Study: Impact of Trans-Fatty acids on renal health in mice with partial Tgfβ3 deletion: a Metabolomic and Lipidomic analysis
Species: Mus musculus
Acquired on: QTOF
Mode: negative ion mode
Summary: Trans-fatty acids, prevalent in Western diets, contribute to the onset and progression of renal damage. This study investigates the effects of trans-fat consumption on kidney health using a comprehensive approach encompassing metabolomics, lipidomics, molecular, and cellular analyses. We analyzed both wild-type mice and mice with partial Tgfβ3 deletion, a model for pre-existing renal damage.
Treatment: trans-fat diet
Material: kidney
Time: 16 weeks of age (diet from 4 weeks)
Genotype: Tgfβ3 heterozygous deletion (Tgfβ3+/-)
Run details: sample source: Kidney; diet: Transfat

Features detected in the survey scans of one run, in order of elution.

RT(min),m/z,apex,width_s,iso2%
22.13,340.203,8.9e2,5,-
22.15,188.946,1.4e3,24,-
22.15,178.952,1.2e3,43,-
22.17,390.874,1.1e3,11,-
22.17,598.850,1.0e3,49,-
22.17,670.029,9.2e2,37,-
22.18,681.058,9.9e2,44,-
22.18,232.892,9.2e2,35,-
22.18,704.976,8.9e2,14,-
22.20,200.940,1.1e3,20,-
22.20,191.931,1.1e3,13,-
22.22,666.838,9.5e2,9,-
22.22,128.997,9.4e2,22,-
22.23,324.885,1.4e3,9,-
22.25,152.898,1.3e3,25,-
22.25,309.859,1.2e3,205,-
22.27,522.965,9.9e2,27,-
22.28,92.904,9.8e2,24,-
22.28,365.888,9.4e2,10,-
22.30,178.992,1.1e3,94,-
22.30,1326.194,8.9e2,9,-
22.32,1334.227,9.4e2,14,-
22.33,746.966,8.8e2,77,-
22.35,117.936,9.0e2,8,-
22.37,163.978,1.2e3,27,-
22.38,217.952,9.7e2,12,-
22.40,145.896,1.5e3,109,-
22.40,148.954,1.2e3,80,-
22.40,372.973,1.1e3,57,-
22.40,796.741,1.1e3,14,-
22.40,576.973,1.0e3,52,-
22.42,180.903,2.4e3,8,-
22.42,263.866,1.5e3,12,-
22.42,204.955,1.2e3,4,-
22.42,474.841,1.0e3,64,-
22.43,188.942,1.1e3,10,-
22.43,828.093,9.4e2,74,-
22.45,96.939,9.5e2,7,-
22.45,666.836,9.0e2,8,-
22.47,291.884,1.1e3,57,-
22.47,1348.225,9.2e2,100,-
22.48,180.913,1.5e3,17,-
22.48,145.894,1.2e3,18,-
22.48,337.867,1.1e3,44,-
22.48,522.971,1.1e3,21,-
22.50,137.900,1.0e3,12,-
22.50,460.000,9.3e2,33,-
22.53,319.889,3.2e3,654,-
22.53,170.988,1.9e3,131,-
22.53,135.911,1.8e3,8,-
22.53,179.903,1.0e3,91,-
22.53,305.861,1.0e3,24,-
22.53,216.867,9.5e2,36,-
22.55,218.871,2.3e3,8,-
22.55,104.996,1.1e3,25,-
22.55,213.916,1.1e3,22,-
22.55,222.950,1.1e3,10,-
22.55,624.965,1.0e3,39,-
22.57,180.900,2.3e3,38,-
22.58,244.985,2.7e3,160,-
22.58,203.942,1.3e3,89,-
22.60,258.981,1.6e3,225,-
22.60,890.950,1.3e3,679,-
22.60,524.976,1.1e3,280,-
22.60,814.099,1.0e3,22,-
22.60,350.860,9.4e2,29,-
22.62,152.898,1.3e3,13,-
22.62,458.863,1.1e3,23,-
22.62,131.968,9.7e2,21,-
22.62,505.803,9.3e2,47,-
22.63,344.979,1.7e3,95,-
22.63,301.931,1.1e3,21,-
22.63,1000.940,9.7e2,14,-
22.65,488.830,1.5e3,712,-
22.65,191.931,1.2e3,20,-
22.65,392.881,1.0e3,14,-
22.65,232.892,9.6e2,9,-
22.65,340.984,8.9e2,53,-
22.67,94.995,1.7e3,157,-
22.67,622.958,1.4e3,130,-
22.67,462.974,1.2e3,94,-
22.67,1065.992,9.7e2,166,-
22.67,371.900,9.2e2,18,-
22.68,628.964,1.1e3,81,-
22.68,640.967,1.1e3,65,-
22.68,154.992,1.0e3,51,-
22.68,412.985,9.0e2,11,-
22.68,308.861,8.9e2,44,-
22.70,173.871,2.9e3,680,-
22.70,492.970,2.7e3,423,-
22.70,131.996,1.6e3,72,-
22.70,696.969,9.8e2,37,-
22.72,308.907,1.0e3,60,-
22.72,474.979,9.6e2,88,-
22.72,272.866,9.5e2,8,-
22.72,607.038,9.2e2,8,-
22.73,478.975,1.4e3,164,-
22.73,450.978,9.9e2,34,-
22.75,160.976,2.1e3,6,-
22.75,522.965,1.3e3,288,-
22.75,152.899,1.2e3,23,-
22.75,117.936,1.2e3,44,-
22.75,1347.227,1.0e3,93,-
22.75,473.284,9.8e2,33,-
22.75,276.897,9.4e2,17,-
22.75,229.916,9.4e2,46,-
22.75,354.980,9.0e2,37,-
22.77,574.970,1.3e3,77,-
22.77,340.204,1.0e3,22,-
22.78,542.967,2.0e3,126,-
22.78,690.964,1.2e3,143,-
22.78,404.979,1.0e3,60,-
22.78,236.929,9.3e2,11,-
22.78,250.145,8.8e2,15,-
22.80,794.621,2.2e3,10,-
22.80,550.973,1.8e3,203,-
22.80,254.986,1.0e3,63,-
22.80,724.954,9.6e2,108,-
22.80,990.944,8.9e2,49,-
22.82,560.978,1.0e3,61,-
22.82,92.903,9.1e2,18,-
22.83,645.962,2.7e3,182,-
22.83,512.969,1.4e3,176,-
22.83,151.896,1.3e3,177,-
22.83,626.969,8.7e2,20,-
22.85,310.963,1.3e3,126,-
22.85,424.984,1.0e3,31,-
22.85,136.894,9.6e2,10,-
22.87,612.958,1.5e3,118,-
22.87,304.983,1.1e3,57,-
22.87,774.953,1.0e3,48,-
22.87,207.920,1.0e3,28,-
22.87,510.980,8.8e2,10,-
22.87,540.818,8.8e2,13,-
22.88,437.815,1.4e3,679,-
22.88,712.951,1.4e3,143,-
22.88,642.961,1.1e3,364,-
22.88,162.933,8.8e2,11,-
22.90,740.960,1.1e3,478,-
22.90,215.866,9.7e2,32,-
22.92,178.953,1.2e3,31,-
22.92,390.875,9.5e2,43,-
22.93,394.976,2.2e3,195,-
22.93,188.934,1.4e3,8,-
22.93,158.000,1.4e3,122,-
22.93,342.851,1.0e3,31,-
22.95,328.983,2.4e3,457,-
22.95,174.878,2.3e3,685,-
22.95,137.899,1.1e3,14,-
22.95,268.982,1.0e3,53,-
22.95,272.867,8.9e2,15,-
22.97,375.843,1.7e3,685,-
22.97,104.996,1.2e3,16,-
22.97,578.968,1.0e3,329,-
22.97,322.977,9.7e2,51,-
22.98,296.990,1.6e3,185,-
22.98,572.961,1.5e3,168,-
22.98,545.969,1.4e3,207,-
22.98,217.952,9.4e2,26,-
22.98,678.962,8.8e2,73,-
23.00,93.035,2.9e3,95,-
23.00,180.903,2.2e3,12,-
23.00,321.893,8.9e2,12,-
23.02,472.968,1.4e3,134,-
23.02,422.971,1.3e3,118,-
23.02,528.972,1.3e3,178,-
23.02,200.986,1.0e3,41,-
23.02,233.945,1.0e3,14,-
23.02,250.980,8.9e2,8,-
23.03,204.955,1.2e3,9,-
23.05,264.999,1.2e3,118,-
23.07,116.986,1.4e3,166,-
23.07,804.971,9.2e2,128,-
23.08,180.913,1.4e3,9,-
23.08,340.858,1.3e3,348,-
23.12,378.981,1.8e3,152,-
23.12,336.869,1.1e3,34,-
23.12,185.925,9.7e2,8,-
23.12,754.974,9.1e2,47,-
23.12,990.944,8.9e2,39,-
23.13,135.911,1.7e3,10,-
23.17,188.947,1.4e3,46,-
23.18,180.906,2.0e3,9,-
23.18,840.954,1.4e3,195,-
23.18,246.935,8.9e2,17,-
23.20,306.859,1.8e3,100,-
23.20,592.965,1.3e3,135,-
23.22,607.038,9.5e2,11,-
23.23,308.907,1.1e3,74,-
23.25,181.992,1.6e3,429,-
23.25,302.927,9.3e2,16,-
23.25,596.005,8.9e2,40,-
23.27,443.830,2.0e3,216,-
23.27,157.931,1.3e3,39,-
23.27,940.947,1.3e3,642,-
23.28,152.900,1.2e3,97,-
23.28,191.931,1.2e3,36,-
23.28,392.879,9.2e2,19,-
23.28,372.975,9.1e2,34,-
23.30,94.981,2.0e3,154,-
23.30,306.913,1.2e3,23,-
23.30,371.901,1.0e3,89,-
23.30,1024.930,9.0e2,20,-
23.32,178.977,1.2e3,16,-
23.32,144.923,9.9e2,47,-
23.35,272.866,8.9e2,27,-
23.37,207.920,1.4e3,90,-
23.37,262.911,1.0e3,10,-
23.40,305.862,1.4e3,49,-
23.40,203.941,1.3e3,43,-
23.40,291.884,1.3e3,48,-
23.40,219.951,1.2e3,30,-
23.40,233.934,8.9e2,5,-
23.42,796.960,9.9e2,173,-
23.45,151.895,1.1e3,38,-
23.48,624.799,9.1e2,56,-
23.48,191.000,8.9e2,65,-
23.50,482.814,1.0e3,96,-
23.52,141.889,9.6e2,9,-
23.55,180.901,2.6e3,37,-
23.55,473.284,9.9e2,28,-
23.55,233.939,9.8e2,8,-
23.55,644.848,9.8e2,25,-
23.57,184.920,9.3e2,10,-
23.60,143.937,1.5e3,27,-
23.60,640.967,9.0e2,8,-
23.60,136.894,8.8e2,7,-
23.62,118.943,1.4e3,292,-
23.62,476.831,1.1e3,96,-
23.62,203.940,9.3e2,12,-
23.65,160.976,2.2e3,6,-
23.65,148.953,1.2e3,42,-
23.67,188.947,1.5e3,41,-
23.72,530.865,1.1e3,180,-
23.73,390.875,9.0e2,8,-
23.75,336.878,1.3e3,57,-
23.77,217.953,9.7e2,27,-
23.78,180.913,1.7e3,22,-
23.78,297.901,9.4e2,12,-
23.78,262.912,8.9e2,21,-
23.82,291.884,8.9e2,14,-
23.82,308.860,8.8e2,35,-
23.83,229.916,1.0e3,88,-
23.83,191.000,9.1e2,6,-
23.85,340.984,9.3e2,5,-
23.87,160.976,2.3e3,33,-
23.87,180.903,2.3e3,6,-
23.87,104.955,1.0e3,9,-
23.88,336.870,1.0e3,19,-
23.88,179.903,9.6e2,9,-
23.88,165.979,8.9e2,12,-
23.92,188.934,1.4e3,29,-
23.92,321.896,8.9e2,22,-
23.92,233.931,8.8e2,5,-
23.93,324.887,1.8e3,119,-
23.93,191.931,1.3e3,26,-
23.95,336.859,1.2e3,29,-
23.95,458.863,1.1e3,135,-
23.95,136.894,9.0e2,4,-
23.97,157.999,1.2e3,47,-
23.97,274.864,8.9e2,33,-
23.98,398.885,1.5e3,371,-
23.98,390.876,9.1e2,7,-
24.02,188.943,1.5e3,8,-
24.02,84.939,8.9e2,11,-
24.03,185.924,9.4e2,60,-
24.05,219.951,1.1e3,9,-
24.05,265.971,1.0e3,38,-
24.05,303.882,9.0e2,42,-
24.08,178.955,1.2e3,17,-
24.10,233.933,8.9e2,8,-
24.13,117.936,1.1e3,74,-
24.13,131.968,9.1e2,70,-
24.17,147.893,9.3e2,28,-
24.18,474.840,9.6e2,104,-
24.18,390.874,9.4e2,34,-
24.22,116.986,1.4e3,62,-
24.22,806.981,1.0e3,120,-
24.22,150.961,9.8e2,36,-
24.23,180.901,2.7e3,49,-
24.25,114.949,1.6e3,685,-
24.25,411.880,1.0e3,124,-
24.25,846.957,9.6e2,111,-
24.27,136.894,9.5e2,16,-
24.28,188.947,1.5e3,33,-
24.28,353.857,8.9e2,43,-
24.30,233.931,9.6e2,13,-
24.30,344.864,8.8e2,24,-
24.32,656.883,1.0e3,207,-
24.33,262.911,1.1e3,57,-
24.33,305.861,1.0e3,44,-
24.35,336.869,1.1e3,31,-
24.37,148.950,1.2e3,20,-
24.40,219.966,1.2e3,60,-
24.40,123.005,9.2e2,10,-
24.40,236.948,8.9e2,16,-
24.42,96.939,1.3e3,245,-
24.42,375.951,8.9e2,30,-
24.43,576.972,9.1e2,19,-
24.45,219.952,1.2e3,17,-
24.45,191.930,1.2e3,16,-
24.45,276.897,8.8e2,14,-
24.47,303.882,9.9e2,16,-
24.48,294.992,1.7e3,9,-
24.48,290.935,1.0e3,69,-
24.50,248.937,8.9e2,16,-
24.50,144.923,8.8e2,27,-
24.53,598.852,1.3e3,102,-
24.53,392.885,9.0e2,12,-
24.55,376.927,9.9e2,84,-
24.57,180.913,1.3e3,10,-
24.57,172.869,1.3e3,75,-
24.58,644.850,1.1e3,438,-
24.58,236.929,1.0e3,78,-
24.58,507.875,9.9e2,136,-
24.62,180.900,2.3e3,13,-
24.62,246.936,1.1e3,72,-
24.63,532.865,9.3e2,15,-
24.63,321.899,9.3e2,19,-
24.65,136.894,1.2e3,64,-
24.67,143.938,1.3e3,72,-
24.67,310.962,1.1e3,42,-
24.67,336.878,1.0e3,6,-
24.70,170.912,1.0e3,87,-
24.70,464.877,9.8e2,35,-
24.70,339.874,9.3e2,9,-
24.70,640.967,8.8e2,16,-
24.72,117.936,1.1e3,30,-
24.72,225.897,9.9e2,91,-
24.73,178.978,1.3e3,50,-
24.73,666.837,1.2e3,389,-
24.73,162.933,1.0e3,40,-
24.77,392.879,9.0e2,17,-
24.78,321.894,9.2e2,25,-
24.78,297.901,9.0e2,7,-
24.80,482.814,1.0e3,19,-
24.82,268.983,9.3e2,34,-
24.83,474.839,1.2e3,70,-
24.83,274.863,9.8e2,15,-
24.83,147.893,9.3e2,64,-
24.85,97.946,1.1e3,49,-
24.85,336.874,1.1e3,10,-
24.85,118.897,9.7e2,37,-
24.85,131.968,9.5e2,10,-
24.85,678.961,9.0e2,38,-
24.87,226.966,3.2e3,752,-
24.87,962.935,9.4e2,17,-
24.88,256.893,9.5e2,108,-
24.90,582.879,1.5e3,498,-
24.90,188.933,1.4e3,18,-
24.90,842.949,9.8e2,58,-
24.92,188.947,1.6e3,18,-
24.92,179.903,1.0e3,73,-
24.92,123.005,1.0e3,9,-
24.92,337.866,9.8e2,19,-
24.93,236.928,9.6e2,16,-
24.93,489.827,9.4e2,69,-
24.95,219.952,1.5e3,21,-
24.95,539.896,1.0e3,249,-
24.98,397.226,9.1e2,14,-
25.00,468.832,1.0e3,66,-
25.00,184.920,9.7e2,88,-
25.00,1040.939,8.8e2,34,-
25.03,203.941,1.6e3,287,-
25.03,464.878,1.0e3,16,-
25.05,291.884,1.0e3,87,-
25.05,375.950,1.0e3,7,-
25.07,178.952,1.5e3,274,-
25.07,336.859,1.3e3,11,-
25.07,385.980,9.5e2,15,-
25.10,336.877,1.1e3,9,-
25.10,299.935,1.0e3,19,-
25.12,141.889,1.0e3,53,-
25.13,148.953,1.2e3,52,-
25.13,560.977,8.8e2,38,-
25.15,362.943,1.6e3,309,-
25.15,392.882,9.0e2,34,-
25.17,790.957,1.4e3,76,-
25.18,303.882,8.9e2,41,-
25.20,324.887,1.9e3,172,-
25.20,143.937,1.4e3,113,-
25.20,476.830,9.6e2,22,-
25.22,650.865,1.5e3,164,-
25.22,524.974,1.2e3,222,-
25.22,131.968,9.7e2,16,-
25.22,327.184,9.2e2,76,-
25.23,92.903,1.3e3,255,-
25.23,162.933,9.8e2,20,-
25.23,276.899,8.8e2,12,-
25.23,381.232,8.8e2,11,-
25.25,262.911,1.0e3,32,-
25.25,232.891,9.3e2,28,-
25.27,157.931,1.2e3,299,-
25.27,472.835,1.2e3,240,-
25.27,151.896,1.1e3,79,-
25.28,236.928,1.0e3,51,-
25.28,305.861,9.6e2,22,-
25.28,372.974,9.2e2,34,-
25.30,330.897,1.4e3,443,-
25.30,321.896,9.7e2,18,-
